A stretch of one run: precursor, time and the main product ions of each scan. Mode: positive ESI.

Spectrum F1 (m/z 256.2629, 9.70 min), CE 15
1. 141.068 / 15
2. 151.123 / 34
3. 157.081 / 25
4. 158.071 / 20
5. 176.120 / 22
6. 188.082 / 49
7. 193.956 / 33
8. 224.283 / 18
9. 225.800 / 23
10. 256.264 / 100

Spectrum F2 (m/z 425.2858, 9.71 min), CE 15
1. 186.890 / 13
2. 200.860 / 13
3. 202.886 / 15
4. 273.029 / 18
5. 288.232 / 13
6. 299.205 / 13
7. 359.112 / 13
8. 382.713 / 16
9. 412.469 / 13
10. 425.286 / 100

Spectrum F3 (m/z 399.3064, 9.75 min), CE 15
1. 115.022 / 15
2. 134.107 / 14
3. 208.125 / 11
4. 216.840 / 13
5. 231.099 / 13
6. 238.967 / 14
7. 250.012 / 11
8. 283.262 / 13
9. 358.142 / 15
10. 399.306 / 100

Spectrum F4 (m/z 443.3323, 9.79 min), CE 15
1. 106.950 / 28
2. 158.963 / 34
3. 175.002 / 46
4. 175.106 / 100
5. 184.887 / 76
6. 187.097 / 32
7. 204.984 / 32
8. 298.979 / 28
9. 375.082 / 34
10. 443.326 / 53

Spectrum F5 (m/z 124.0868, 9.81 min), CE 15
1. 103.859 / 28
2. 105.858 / 67
3. 124.085 / 100
4. 124.089 / 15

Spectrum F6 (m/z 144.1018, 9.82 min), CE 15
1. 115.055 / 13
2. 117.057 / 37
3. 117.061 / 21
4. 125.944 / 18
5. 133.087 / 16
6. 144.100 / 100

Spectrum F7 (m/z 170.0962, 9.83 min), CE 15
1. 103.055 / 16
2. 126.045 / 21
3. 127.063 / 31
4. 127.078 / 21
5. 128.055 / 43
6. 130.067 / 26
7. 144.086 / 62
8. 152.061 / 58
9. 159.106 / 20
10. 170.093 / 100

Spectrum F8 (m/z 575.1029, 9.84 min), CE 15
1. 160.042 / 82
2. 167.031 / 83
3. 200.860 / 83
4. 206.889 / 90
5. 220.947 / 83
6. 237.105 / 85
7. 353.108 / 90
8. 445.343 / 95
9. 519.268 / 100
10. 527.475 / 100

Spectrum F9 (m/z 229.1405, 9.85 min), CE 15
1. 108.082 / 48
2. 132.083 / 52
3. 136.077 / 57
4. 144.083 / 100
5. 149.082 / 63
6. 157.062 / 52
7. 162.105 / 80
8. 170.073 / 72
9. 174.127 / 69
10. 188.117 / 98

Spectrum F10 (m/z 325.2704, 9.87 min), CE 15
1. 127.092 / 14
2. 152.021 / 15
3. 162.186 / 12
4. 215.816 / 14
5. 224.800 / 24
6. 248.799 / 12
7. 266.193 / 14
8. 284.244 / 16
9. 299.203 / 15
10. 325.270 / 100

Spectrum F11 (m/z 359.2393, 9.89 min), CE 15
1. 120.086 / 7
2. 189.113 / 5
3. 215.131 / 6
4. 224.031 / 6
5. 256.105 / 9
6. 289.169 / 5
7. 292.821 / 5
8. 312.082 / 12
9. 315.143 / 7
10. 359.242 / 100

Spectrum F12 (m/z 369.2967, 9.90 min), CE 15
1. 135.079 / 8
2. 189.126 / 14
3. 234.815 / 14
4. 245.091 / 7
5. 254.247 / 11
6. 286.105 / 9
7. 290.138 / 7
8. 314.938 / 8
9. 315.026 / 11
10. 369.296 / 100

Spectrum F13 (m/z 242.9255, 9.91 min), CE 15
1. 110.086 / 76
2. 111.093 / 53
3. 116.976 / 52
4. 136.086 / 79
5. 157.078 / 63
6. 159.082 / 53
7. 184.089 / 47
8. 187.095 / 50
9. 198.126 / 63
10. 201.112 / 100

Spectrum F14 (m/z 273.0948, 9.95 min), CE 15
1. 112.915 / 100
2. 134.159 / 58
3. 153.102 / 65
4. 194.109 / 53
5. 196.919 / 55
6. 235.983 / 60
7. 239.893 / 53
8. 247.835 / 53
9. 249.122 / 60
10. 255.072 / 55

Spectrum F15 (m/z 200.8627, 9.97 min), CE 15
1. 131.069 / 100
2. 133.075 / 69
3. 143.059 / 35
4. 144.066 / 45
5. 159.031 / 37
6. 161.083 / 77
7. 163.094 / 45
8. 174.075 / 42
9. 184.110 / 39
10. 187.111 / 40

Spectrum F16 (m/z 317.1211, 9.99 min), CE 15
1. 122.098 / 37
2. 151.088 / 38
3. 151.126 / 50
4. 169.066 / 72
5. 177.076 / 35
6. 184.889 / 56
7. 193.238 / 54
8. 304.153 / 31
9. 317.117 / 100
10. 317.125 / 79

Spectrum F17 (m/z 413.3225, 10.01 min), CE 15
1. 139.841 / 1
2. 176.149 / 2
3. 262.933 / 3
4. 284.236 / 2
5. 324.206 / 2
6. 347.308 / 1
7. 378.132 / 1
8. 379.953 / 1
9. 395.111 / 2
10. 413.322 / 100

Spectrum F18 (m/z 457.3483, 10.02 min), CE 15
1. 114.090 / 9
2. 131.997 / 9
3. 184.887 / 9
4. 196.871 / 9
5. 224.030 / 6
6. 340.757 / 8
7. 376.221 / 11
8. 420.352 / 7
9. 457.343 / 73
10. 457.353 / 100

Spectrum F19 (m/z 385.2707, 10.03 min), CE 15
1. 164.899 / 40
2. 184.887 / 100
3. 184.894 / 55
4. 206.013 / 42
5. 252.873 / 77
6. 297.334 / 50
7. 312.228 / 64
8. 330.137 / 64
9. 342.802 / 64
10. 346.157 / 56

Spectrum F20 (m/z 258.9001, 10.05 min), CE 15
1. 100.077 / 54
2. 102.109 / 100
3. 162.111 / 52
4. 171.090 / 67
5. 172.089 / 62
6. 180.118 / 88
7. 184.096 / 90
8. 187.074 / 58
9. 200.128 / 60
10. 207.079 / 60

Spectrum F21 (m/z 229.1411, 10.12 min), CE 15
1. 136.904 / 27
2. 147.093 / 30
3. 148.089 / 88
4. 149.071 / 32
5. 172.901 / 33
6. 174.127 / 36
7. 184.116 / 100
8. 210.072 / 33
9. 215.100 / 33
10. 229.139 / 72

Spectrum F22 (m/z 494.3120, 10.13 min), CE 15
1. 147.948 / 37
2. 165.038 / 56
3. 186.910 / 63
4. 216.834 / 100
5. 250.909 / 42
6. 284.268 / 39
7. 359.107 / 59
8. 369.239 / 76
9. 420.820 / 47
10. 439.319 / 81

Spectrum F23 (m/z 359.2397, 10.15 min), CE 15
1. 109.127 / 6
2. 117.135 / 5
3. 161.089 / 7
4. 216.835 / 8
5. 240.937 / 7
6. 251.232 / 5
7. 263.820 / 5
8. 296.187 / 7
9. 326.163 / 8
10. 359.239 / 100

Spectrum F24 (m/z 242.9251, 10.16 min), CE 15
1. 103.055 / 94
2. 106.042 / 62
3. 107.062 / 100
4. 133.077 / 94
5. 167.073 / 100
6. 174.116 / 57
7. 176.115 / 60
8. 187.111 / 100
9. 227.159 / 77
10. 242.922 / 97

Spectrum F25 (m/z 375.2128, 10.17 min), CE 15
1. 147.105 / 52
2. 185.111 / 34
3. 192.012 / 29
4. 197.131 / 26
5. 228.175 / 29
6. 295.212 / 48
7. 303.215 / 52
8. 321.146 / 100
9. 336.323 / 33
10. 361.103 / 55

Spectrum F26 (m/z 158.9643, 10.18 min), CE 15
1. 115.052 / 40
2. 120.069 / 66
3. 146.070 / 100
4. 147.079 / 51
5. 156.085 / 51
6. 157.084 / 43

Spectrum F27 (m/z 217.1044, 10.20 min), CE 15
1. 111.038 / 46
2. 117.042 / 45
3. 134.023 / 39
4. 136.053 / 58
5. 142.121 / 58
6. 150.879 / 59
7. 153.134 / 39
8. 159.093 / 100
9. 159.097 / 47
10. 201.122 / 39

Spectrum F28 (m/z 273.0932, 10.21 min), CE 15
1. 124.841 / 42
2. 129.071 / 42
3. 147.098 / 40
4. 147.142 / 100
5. 156.892 / 50
6. 168.080 / 50
7. 205.200 / 52
8. 245.152 / 42
9. 257.183 / 40
10. 273.092 / 81

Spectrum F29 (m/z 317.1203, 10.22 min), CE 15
1. 133.100 / 21
2. 178.994 / 28
3. 199.138 / 24
4. 202.087 / 14
5. 230.178 / 19
6. 232.067 / 18
7. 251.928 / 33
8. 280.349 / 19
9. 287.073 / 25
10. 317.120 / 100

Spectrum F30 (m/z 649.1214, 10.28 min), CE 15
1. 306.114 / 61
2. 328.877 / 63
3. 332.156 / 95
4. 426.382 / 74
5. 505.975 / 62
6. 560.552 / 61
7. 576.685 / 66
8. 584.378 / 66
9. 636.320 / 62
10. 649.120 / 100

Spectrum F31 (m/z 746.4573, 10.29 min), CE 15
1. 188.082 / 34
2. 258.820 / 20
3. 320.859 / 36
4. 372.782 / 21
5. 454.302 / 20
6. 506.604 / 24
7. 671.301 / 33
8. 737.070 / 24
9. 746.450 / 99
10. 746.465 / 100

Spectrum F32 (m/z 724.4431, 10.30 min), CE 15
1. 341.131 / 6
2. 355.955 / 11
3. 412.380 / 7
4. 429.094 / 9
5. 458.200 / 8
6. 542.563 / 5
7. 551.500 / 7
8. 577.441 / 6
9. 596.225 / 5
10. 724.446 / 100

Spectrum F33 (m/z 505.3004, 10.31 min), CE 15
1. 200.862 / 89
2. 214.122 / 100
3. 216.834 / 52
4. 232.814 / 53
5. 284.810 / 44
6. 295.253 / 58
7. 354.861 / 44
8. 439.048 / 68
9. 446.840 / 67
10. 494.896 / 97

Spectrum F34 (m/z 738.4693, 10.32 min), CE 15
1. 122.927 / 53
2. 248.863 / 58
3. 249.234 / 47
4. 290.708 / 100
5. 340.761 / 76
6. 469.977 / 47
7. 477.301 / 66
8. 672.936 / 84
9. 703.423 / 65
10. 738.469 / 80

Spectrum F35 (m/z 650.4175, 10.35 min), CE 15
1. 324.972 / 4
2. 466.518 / 4
3. 477.677 / 3
4. 539.473 / 6
5. 569.955 / 3
6. 583.082 / 5
7. 584.320 / 3
8. 615.884 / 3
9. 647.191 / 5
10. 650.420 / 100

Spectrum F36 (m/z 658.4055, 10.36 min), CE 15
1. 184.887 / 10
2. 252.877 / 8
3. 330.855 / 9
4. 367.875 / 9
5. 485.923 / 7
6. 606.878 / 8
7. 610.571 / 10
8. 617.107 / 7
9. 644.889 / 9
10. 658.407 / 100

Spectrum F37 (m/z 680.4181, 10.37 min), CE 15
1. 148.961 / 63
2. 272.043 / 66
3. 315.241 / 53
4. 332.733 / 51
5. 366.803 / 51
6. 553.288 / 58
7. 553.715 / 100
8. 565.404 / 51
9. 649.125 / 53
10. 671.841 / 80

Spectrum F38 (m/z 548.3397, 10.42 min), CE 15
1. 116.983 / 43
2. 141.113 / 53
3. 332.848 / 24
4. 390.423 / 26
5. 454.745 / 30
6. 462.857 / 24
7. 470.292 / 30
8. 533.504 / 24
9. 548.336 / 100
10. 548.348 / 89

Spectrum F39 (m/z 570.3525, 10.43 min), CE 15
1. 216.838 / 33
2. 330.742 / 30
3. 378.035 / 36
4. 445.892 / 22
5. 458.883 / 22
6. 480.757 / 30
7. 499.312 / 25
8. 540.348 / 56
9. 565.627 / 41
10. 570.352 / 100

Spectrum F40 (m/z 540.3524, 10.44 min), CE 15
1. 124.122 / 3
2. 200.861 / 11
3. 209.961 / 4
4. 226.958 / 4
5. 367.281 / 8
6. 395.066 / 3
7. 429.303 / 6
8. 432.819 / 7
9. 447.518 / 4
10. 540.352 / 100

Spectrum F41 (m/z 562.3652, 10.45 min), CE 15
1. 124.920 / 68
2. 255.850 / 75
3. 273.111 / 62
4. 290.063 / 72
5. 291.864 / 68
6. 412.947 / 78
7. 475.339 / 68
8. 477.216 / 70
9. 485.996 / 100
10. 530.803 / 100

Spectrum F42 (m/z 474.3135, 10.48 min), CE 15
1. 241.042 / 10
2. 276.312 / 8
3. 283.111 / 9
4. 293.005 / 9
5. 391.840 / 10
6. 397.722 / 8
7. 412.312 / 8
8. 459.127 / 9
9. 466.057 / 10
10. 474.312 / 100

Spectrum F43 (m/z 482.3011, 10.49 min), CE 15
1. 218.958 / 75
2. 231.179 / 72
3. 240.239 / 72
4. 342.393 / 78
5. 343.283 / 92
6. 346.988 / 100
7. 359.802 / 75
8. 418.367 / 83
9. 429.984 / 83
10. 441.291 / 72

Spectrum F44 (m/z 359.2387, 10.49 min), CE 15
1. 135.003 / 10
2. 158.963 / 8
3. 224.034 / 5
4. 242.844 / 6
5. 255.083 / 4
6. 291.954 / 5
7. 310.132 / 11
8. 313.181 / 6
9. 313.388 / 8
10. 359.240 / 100

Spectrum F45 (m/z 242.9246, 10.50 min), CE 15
1. 120.081 / 90
2. 133.090 / 53
3. 136.087 / 39
4. 161.079 / 45
5. 169.074 / 100
6. 173.971 / 67
7. 174.104 / 51
8. 186.129 / 51
9. 202.101 / 57
10. 216.110 / 57

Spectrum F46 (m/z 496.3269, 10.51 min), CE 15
1. 158.965 / 100
2. 284.885 / 60
3. 296.981 / 14
4. 324.120 / 23
5. 420.298 / 20
6. 449.719 / 17
7. 454.206 / 27
8. 454.744 / 19
9. 463.243 / 26
10. 476.071 / 16

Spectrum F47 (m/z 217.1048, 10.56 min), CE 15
1. 110.061 / 100
2. 130.068 / 100
3. 136.089 / 95
4. 141.067 / 54
5. 149.085 / 41
6. 162.117 / 56
7. 170.070 / 56
8. 188.118 / 90
9. 203.115 / 80
10. 217.108 / 46

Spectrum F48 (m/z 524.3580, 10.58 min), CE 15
1. 122.923 / 5
2. 136.007 / 4
3. 150.916 / 5
4. 216.839 / 4
5. 219.811 / 6
6. 312.037 / 4
7. 356.908 / 5
8. 366.901 / 5
9. 435.385 / 6
10. 524.357 / 100

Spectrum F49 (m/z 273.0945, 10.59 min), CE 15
1. 116.050 / 100
2. 119.087 / 94
3. 133.076 / 94
4. 157.089 / 88
5. 160.114 / 56
6. 162.094 / 68
7. 205.001 / 53
8. 214.134 / 97
9. 218.164 / 82
10. 261.112 / 65

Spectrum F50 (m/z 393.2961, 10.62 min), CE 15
1. 107.086 / 20
2. 147.119 / 25
3. 150.026 / 15
4. 186.092 / 22
5. 195.992 / 38
6. 295.091 / 16
7. 326.245 / 16
8. 376.264 / 27
9. 393.292 / 100
10. 393.301 / 87

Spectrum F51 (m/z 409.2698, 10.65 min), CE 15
1. 122.925 / 79
2. 229.066 / 35
3. 285.056 / 63
4. 296.958 / 100
5. 299.346 / 35
6. 301.139 / 33
7. 333.753 / 91
8. 344.144 / 35
9. 355.127 / 35
10. 381.164 / 35

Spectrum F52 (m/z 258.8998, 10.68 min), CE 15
1. 120.084 / 83
2. 145.080 / 49
3. 163.139 / 49
4. 174.099 / 100
5. 176.070 / 39
6. 220.145 / 54
7. 221.107 / 39
8. 232.108 / 42
9. 239.146 / 63
10. 244.099 / 75

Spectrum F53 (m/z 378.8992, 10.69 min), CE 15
1. 157.102 / 45
2. 184.118 / 55
3. 200.905 / 45
4. 201.047 / 39
5. 208.020 / 45
6. 223.092 / 39
7. 224.031 / 53
8. 227.182 / 100
9. 325.027 / 55
10. 335.136 / 63

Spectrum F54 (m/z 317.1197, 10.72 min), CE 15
1. 180.958 / 21
2. 181.958 / 27
3. 183.094 / 23
4. 210.068 / 25
5. 216.152 / 19
6. 229.142 / 28
7. 247.129 / 16
8. 255.270 / 28
9. 311.080 / 18
10. 317.120 / 100

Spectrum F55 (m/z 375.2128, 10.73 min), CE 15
1. 146.098 / 100
2. 170.107 / 86
3. 188.915 / 55
4. 201.100 / 76
5. 252.151 / 100
6. 282.038 / 86
7. 292.204 / 62
8. 303.185 / 72
9. 337.108 / 62
10. 375.214 / 69

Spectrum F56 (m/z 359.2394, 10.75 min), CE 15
1. 166.820 / 15
2. 180.966 / 11
3. 187.222 / 7
4. 189.914 / 7
5. 242.247 / 7
6. 255.711 / 12
7. 286.922 / 11
8. 295.751 / 8
9. 311.761 / 16
10. 359.240 / 100

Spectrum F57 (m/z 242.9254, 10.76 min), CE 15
1. 145.075 / 64
2. 146.074 / 62
3. 157.077 / 96
4. 166.051 / 43
5. 176.021 / 100
6. 184.978 / 53
7. 194.065 / 49
8. 202.118 / 43
9. 208.109 / 43
10. 219.779 / 62

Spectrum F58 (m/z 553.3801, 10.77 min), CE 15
1. 282.818 / 4
2. 324.291 / 4
3. 331.251 / 4
4. 332.027 / 5
5. 407.288 / 4
6. 489.190 / 4
7. 490.054 / 8
8. 515.807 / 4
9. 544.002 / 4
10. 553.375 / 100

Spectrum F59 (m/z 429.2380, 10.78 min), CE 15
1. 121.908 / 77
2. 158.965 / 40
3. 216.838 / 39
4. 311.290 / 47
5. 311.299 / 77
6. 312.294 / 100
7. 354.814 / 51
8. 393.998 / 47
9. 413.226 / 63
10. 415.148 / 58

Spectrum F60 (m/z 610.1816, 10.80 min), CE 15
1. 147.066 / 33
2. 221.084 / 64
3. 266.998 / 91
4. 267.999 / 22
5. 281.049 / 40
6. 355.068 / 100
7. 356.072 / 23
8. 400.985 / 22
9. 415.035 / 19
10. 610.183 / 18

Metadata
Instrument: Waters SYNAPT G2-S
